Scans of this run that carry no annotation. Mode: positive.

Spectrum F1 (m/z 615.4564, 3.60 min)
Mass       RA
133.086    11
245.228    18
263.239    13
264.240    27
281.249    80
282.250    76
299.258    40
300.261    26
317.270    34
318.270    46
319.200    13
534.493    16
562.490    32
580.504    74
597.425    21
598.510    135
606.936    20
615.449    999

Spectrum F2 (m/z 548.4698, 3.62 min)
Mass       RA
119.083    40
133.064    53
173.133    26
181.132    32
205.200    33
251.203    220
279.231    375
317.113    28
411.180    40
419.321    30
433.319    29
489.250    50
513.417    80
513.437    52
530.503    65
531.270    293
531.441    555
548.469    999

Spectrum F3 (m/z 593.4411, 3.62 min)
Mass       RA
89.058     27
177.111    32
277.215    30
279.230    79
280.239    34
341.346    30
404.363    27
533.368    24
540.446    67
557.443    45
558.452    98
575.449    27
575.474    62
576.461    103
576.493    93
584.929    143
585.434    64
593.443    999

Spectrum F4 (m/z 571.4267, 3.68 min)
Mass       RA
273.181    23
321.237    21
413.266    168
433.335    113
451.346    270
469.355    24
490.471    52
500.452    34
508.461    19
508.484    37
511.305    32
511.367    119
518.465    63
536.469    39
536.496    19
554.487    53
562.914    112
571.428    999

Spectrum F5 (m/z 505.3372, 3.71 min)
Mass       RA
59.063     194
89.061     148
115.084    68
133.084    125
133.094    55
221.141    53
341.338    102
345.062    59
362.216    135
370.731    61
385.361    78
447.357    84
470.368    103
488.377    70
496.872    999
497.372    150
503.314    71
505.336    869

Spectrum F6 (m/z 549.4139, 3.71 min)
Mass       RA
89.057     82
133.088    90
243.149    106
317.098    126
317.113    299
333.775    89
377.129    132
377.326    75
454.365    83
489.250    999
531.299    156
531.497    89
532.419    67
532.443    483
532.469    67
540.901    87
540.915    243
549.420    510

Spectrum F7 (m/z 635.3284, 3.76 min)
Mass       RA
59.062     106
163.115    33
173.153    18
219.179    54
279.116    16
335.164    52
342.315    16
355.219    23
411.095    17
467.123    36
467.140    54
500.156    19
523.187    21
523.212    91
575.459    21
579.228    15
579.261    162
635.329    999

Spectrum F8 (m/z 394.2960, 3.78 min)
Mass       RA
57.073     19
59.063     131
71.090     19
114.137    20
116.142    21
149.023    245
150.026    353
151.030    422
152.029    96
167.035    24
168.038    65
169.040    56
170.037    19
281.160    58
282.165    33
333.975    21
377.345    71
394.297    999

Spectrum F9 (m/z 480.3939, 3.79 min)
Mass       RA
88.113     609
89.116     268
149.029    34
167.994    208
403.327    28
427.362    43
462.251    67
463.381    62
463.415    40
480.396    999

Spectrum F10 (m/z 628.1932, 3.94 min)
Mass       RA
207.032    69
223.063    228
266.998    177
281.050    185
297.083    73
341.019    154
355.070    807
371.100    999
429.088    129
445.120    276
593.156    64
611.180    62
611.295    67
628.193    820

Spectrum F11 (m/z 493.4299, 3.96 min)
Mass       RA
59.063     123
102.128    999
103.088    118
103.131    304
392.288    81
433.341    54
476.294    63

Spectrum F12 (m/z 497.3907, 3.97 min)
Mass       RA
59.062     207
184.071    29
185.074    20
377.127    52
409.414    35
414.269    13
415.276    70
437.297    17
437.312    27
438.377    13
444.386    71
453.248    14
462.406    25
479.214    27
479.333    33
479.434    21
480.400    23
497.393    999

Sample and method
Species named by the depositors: Homo sapiens
Neuropathy: Neuropathy
Method: reversed-phase LC-MS QTOF positive mode
Clinical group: Diabetic
Title: Metabolomics Workbench ST000744 - GNPS - Metabolomics of intensive weight management clinic (IWMC) weight loss
